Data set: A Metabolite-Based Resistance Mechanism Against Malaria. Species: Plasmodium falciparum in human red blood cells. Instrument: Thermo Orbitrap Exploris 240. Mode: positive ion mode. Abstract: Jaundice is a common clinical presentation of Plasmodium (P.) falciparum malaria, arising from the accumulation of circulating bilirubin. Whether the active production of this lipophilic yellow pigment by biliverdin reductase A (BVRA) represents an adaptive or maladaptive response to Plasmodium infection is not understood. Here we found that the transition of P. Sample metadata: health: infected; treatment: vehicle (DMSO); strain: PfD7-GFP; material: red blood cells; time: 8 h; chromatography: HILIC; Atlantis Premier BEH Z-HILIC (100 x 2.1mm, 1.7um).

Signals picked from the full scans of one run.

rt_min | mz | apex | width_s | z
0.82 | 272.2217 | 7.6e4 | 5 | -
0.82 | 480.2125 | 7.4e4 | 6 | -
0.82 | 404.2062 | 6.9e4 | 4 | -
0.82 | 324.2376 | 6.9e4 | 5 | -
0.82 | 272.1853 | 6.1e4 | 4 | -
0.83 | 80.0493 | 4.8e5 | 10 | -
0.83 | 184.0965 | 4.3e5 | 4 | -
0.83 | 99.0995 | 3.6e5 | 8 | -
0.83 | 152.0703 | 2.4e5 | 5 | -
0.83 | 82.0649 | 2.2e5 | 8 | -
0.83 | 214.1798 | 1.5e5 | 4 | -
0.83 | 182.1536 | 1.4e5 | 4 | -
0.83 | 240.0863 | 1.4e5 | 10 | -
0.83 | 302.1957 | 1.1e5 | 6 | -
0.83 | 450.2691 | 1.0e5 | 6 | -
0.83 | 227.1274 | 7.4e4 | 8 | -
0.83 | 244.1540 | 7.1e4 | 5 | -
0.83 | 389.1702 | 6.7e4 | 9 | -
0.85 | 244.1904 | 4.4e5 | 5 | -
0.85 | 345.1439 | 4.2e5 | 6 | 1
0.85 | 226.1798 | 3.7e5 | 5 | -
0.85 | 194.0808 | 2.6e5 | 7 | -
0.85 | 326.2532 | 2.4e5 | 5 | -
0.85 | 272.1125 | 2.0e5 | 7 | -
0.85 | 207.1587 | 1.5e5 | 5 | -
0.85 | 200.1642 | 1.4e5 | 6 | -
0.85 | 343.2585 | 1.4e5 | 4 | -
0.85 | 479.2046 | 1.1e5 | 6 | -
0.85 | 370.2793 | 8.2e4 | 5 | -
0.85 | 426.2692 | 7.7e4 | 5 | -
0.85 | 470.2951 | 7.6e4 | 5 | -
0.86 | 377.1701 | 3.0e5 | 5 | -
0.86 | 296.2427 | 1.8e5 | 5 | -
0.86 | 273.1668 | 1.7e5 | 4 | -
0.86 | 316.1175 | 1.4e5 | 4 | -
0.86 | 628.4982 | 1.2e5 | 6 | -
0.86 | 230.1747 | 1.0e5 | 4 | -
0.86 | 356.2638 | 1.0e5 | 4 | -
0.86 | 116.1068 | 1.0e5 | 10 | -
0.86 | 317.1490 | 7.8e4 | 6 | -
0.86 | 496.2073 | 7.3e4 | 6 | -
0.86 | 560.3815 | 6.8e4 | 6 | -
0.86 | 443.2322 | 6.7e4 | 6 | -
0.86 | 542.2489 | 6.4e4 | 7 | -
0.86 | 360.2375 | 6.0e4 | 7 | -
0.86 | 436.3990 | 5.8e4 | 6 | -
0.88 | 224.0914 | 4.1e5 | 5 | -
0.88 | 620.4026 | 4.0e5 | 6 | 1
0.88 | 540.4461 | 3.4e5 | 6 | 1
0.88 | 364.3416 | 3.1e5 | 6 | 1
0.88 | 319.2838 | 3.1e5 | 6 | 1
0.88 | 664.4289 | 3.0e5 | 6 | 1
0.88 | 741.4773 | 3.0e5 | 6 | 1
0.88 | 363.3099 | 2.5e5 | 6 | -
0.88 | 317.1126 | 2.2e5 | 5 | -
0.88 | 785.5031 | 2.1e5 | 6 | 1
0.88 | 584.4722 | 1.8e5 | 7 | 1
0.88 | 255.1124 | 1.8e5 | 8 | -
0.88 | 708.4551 | 1.8e5 | 6 | 1
0.88 | 242.1020 | 1.7e5 | 6 | -
0.88 | 285.1229 | 1.7e5 | 8 | -
0.88 | 507.3680 | 1.7e5 | 6 | 2
0.88 | 503.3203 | 1.6e5 | 6 | 2
0.88 | 444.2983 | 1.6e5 | 6 | -
0.88 | 624.1698 | 1.2e5 | 7 | -
0.88 | 288.1802 | 1.2e5 | 6 | -
0.88 | 186.1485 | 1.2e5 | 6 | -
0.88 | 295.2111 | 1.1e5 | 4 | -
0.88 | 489.3559 | 1.1e5 | 5 | -
0.88 | 409.1600 | 1.0e5 | 8 | -
0.88 | 570.3060 | 1.0e5 | 5 | -
0.88 | 529.3813 | 9.9e4 | 6 | -
0.88 | 524.2018 | 8.7e4 | 5 | -
0.88 | 551.3942 | 8.5e4 | 6 | -
0.88 | 752.4811 | 8.2e4 | 6 | -
0.88 | 499.3707 | 7.9e4 | 5 | -
0.88 | 257.2220 | 7.8e4 | 6 | -
0.88 | 477.3578 | 6.7e4 | 6 | -
0.88 | 591.3726 | 6.6e4 | 5 | -
0.88 | 598.3579 | 6.3e4 | 4 | -
0.88 | 395.1808 | 6.2e4 | 5 | -
0.88 | 613.3008 | 5.9e4 | 4 | -
0.89 | 393.1650 | 4.9e5 | 5 | 1
0.89 | 429.3178 | 4.0e5 | 6 | 1
0.89 | 473.3439 | 2.9e5 | 6 | 1
0.89 | 424.3420 | 2.8e5 | 5 | 1
0.89 | 644.4931 | 2.8e5 | 6 | -
0.89 | 465.2486 | 2.8e5 | 6 | 1
0.89 | 768.4756 | 2.7e5 | 6 | 1
0.89 | 176.0703 | 2.6e5 | 4 | -
0.89 | 414.3572 | 2.5e5 | 6 | 1
0.89 | 485.3552 | 2.0e5 | 6 | 2
0.89 | 481.2230 | 2.0e5 | 6 | -
0.89 | 489.3162 | 1.9e5 | 7 | -
0.89 | 463.3421 | 1.9e5 | 6 | 2
0.89 | 547.3464 | 1.8e5 | 6 | -
0.89 | 510.3061 | 1.8e5 | 6 | -
0.89 | 421.2225 | 1.8e5 | 6 | 1
0.89 | 441.3290 | 1.6e5 | 6 | -
0.89 | 528.2333 | 1.5e5 | 6 | -
0.89 | 829.5286 | 1.4e5 | 6 | 1
0.89 | 228.1227 | 1.4e5 | 5 | -
0.89 | 812.5021 | 1.3e5 | 6 | -
0.89 | 509.2746 | 1.3e5 | 5 | -
0.89 | 421.1600 | 1.3e5 | 5 | -
0.89 | 569.2744 | 1.2e5 | 6 | -
0.89 | 378.2018 | 1.2e5 | 4 | -
0.89 | 490.3213 | 1.1e5 | 6 | -
0.89 | 494.1914 | 1.1e5 | 6 | -
0.89 | 216.1590 | 1.1e5 | 5 | -
0.89 | 198.1485 | 1.1e5 | 4 | -
0.89 | 355.1259 | 1.1e5 | 6 | -
0.89 | 349.1390 | 9.7e4 | 9 | -
0.89 | 405.1650 | 8.4e4 | 8 | -
0.89 | 555.3525 | 8.4e4 | 6 | -
0.89 | 540.2330 | 7.9e4 | 6 | -
0.89 | 621.3918 | 7.5e4 | 5 | -
0.89 | 65.8195 | 7.5e4 | 4 | -
0.89 | 613.3858 | 6.9e4 | 4 | -
0.89 | 503.2042 | 6.9e4 | 5 | -
0.89 | 60.9276 | 6.4e4 | 4 | -
0.89 | 407.3361 | 6.2e4 | 6 | -
0.91 | 358.2430 | 3.3e5 | 6 | -
0.91 | 237.1693 | 3.2e5 | 4 | -
0.91 | 525.2486 | 2.4e5 | 6 | -
0.91 | 386.3259 | 2.4e5 | 4 | -
0.91 | 398.3259 | 2.1e5 | 4 | -
0.91 | 533.3821 | 2.1e5 | 6 | 1
0.91 | 525.3333 | 2.0e5 | 6 | 2
0.91 | 554.3321 | 1.8e5 | 6 | -
0.91 | 370.2429 | 1.6e5 | 4 | -
0.91 | 268.1751 | 1.5e5 | 4 | -
0.91 | 244.1175 | 1.3e5 | 6 | -
0.91 | 407.1806 | 1.3e5 | 8 | -
0.91 | 526.2800 | 1.2e5 | 5 | -
0.91 | 466.2800 | 8.4e4 | 6 | -
0.91 | 274.1646 | 7.3e4 | 7 | -
0.92 | 314.2168 | 4.5e5 | 4 | -
0.92 | 270.1907 | 3.5e5 | 4 | -
0.92 | 421.2588 | 3.5e5 | 5 | -
0.92 | 300.2892 | 3.4e5 | 4 | -
0.92 | 696.4362 | 3.3e5 | 5 | -
0.92 | 401.2610 | 3.2e5 | 6 | -
0.92 | 379.2482 | 3.0e5 | 4 | -
0.92 | 193.1431 | 2.9e5 | 3 | -
0.92 | 298.1855 | 2.7e5 | 6 | -
0.92 | 372.3102 | 2.6e5 | 4 | -
0.92 | 230.2474 | 2.2e5 | 6 | -
0.92 | 443.2720 | 2.0e5 | 6 | -
0.92 | 214.2526 | 2.0e5 | 5 | -
0.92 | 253.1641 | 1.6e5 | 4 | -
0.92 | 517.3698 | 1.0e5 | 5 | -
0.92 | 569.3593 | 9.5e4 | 6 | -
0.92 | 575.2826 | 8.6e4 | 6 | -
0.94 | 198.0757 | 5.4e5 | 5 | -
0.94 | 186.2212 | 4.8e5 | 4 | -
0.94 | 391.1493 | 4.4e5 | 4 | -
0.94 | 692.4048 | 4.1e5 | 5 | -
0.94 | 738.4471 | 3.6e5 | 5 | 2
0.94 | 474.2900 | 3.3e5 | 3 | -
0.94 | 760.4595 | 3.2e5 | 3 | 2
0.94 | 423.2744 | 3.1e5 | 6 | -
0.94 | 288.2892 | 3.0e5 | 4 | -
0.94 | 363.1545 | 2.8e5 | 3 | -
0.94 | 736.4314 | 2.6e5 | 4 | -
0.94 | 399.2457 | 2.5e5 | 4 | -
0.94 | 200.2369 | 2.2e5 | 3 | -
0.94 | 214.1070 | 2.0e5 | 6 | -
0.94 | 467.3005 | 2.0e5 | 7 | -
0.94 | 223.1537 | 1.9e5 | 5 | -
0.94 | 347.1230 | 1.8e5 | 6 | -
0.94 | 445.2879 | 1.7e5 | 6 | -
0.94 | 342.2116 | 1.6e5 | 6 | -
0.94 | 238.1645 | 1.5e5 | 4 | -
0.94 | 782.4727 | 1.2e5 | 5 | -
0.95 | 365.1564 | 5.6e5 | 3 | -
0.95 | 453.3427 | 4.3e5 | 3 | -
0.95 | 496.3031 | 4.1e5 | 4 | -
0.95 | 258.0967 | 3.9e5 | 4 | -
0.95 | 428.2482 | 3.6e5 | 4 | -
0.95 | 182.9847 | 3.0e5 | 6 | -
0.95 | 243.2063 | 2.9e5 | 4 | -
0.95 | 326.1975 | 2.8e5 | 3 | -
0.95 | 133.0856 | 2.7e5 | 5 | -
0.95 | 319.1283 | 2.7e5 | 3 | -
0.95 | 122.0961 | 2.7e5 | 4 | -
0.95 | 246.1696 | 2.5e5 | 3 | -
0.95 | 125.1070 | 2.0e5 | 3 | -
0.95 | 139.1227 | 1.9e5 | 5 | -
0.95 | 314.1803 | 1.8e5 | 3 | -
0.95 | 188.1278 | 1.7e5 | 5 | -
0.95 | 402.2695 | 1.6e5 | 6 | -
0.95 | 316.2112 | 1.4e5 | 6 | -
0.95 | 202.1798 | 1.3e5 | 8 | -
0.95 | 533.3410 | 1.2e5 | 7 | -
0.95 | 541.8372 | 1.1e5 | 3 | -
0.97 | 796.9475 | 5.3e5 | 4 | -
0.97 | 890.9406 | 4.6e5 | 4 | -
0.97 | 890.6461 | 4.4e5 | 4 | -
0.97 | 233.0781 | 4.3e5 | 6 | -
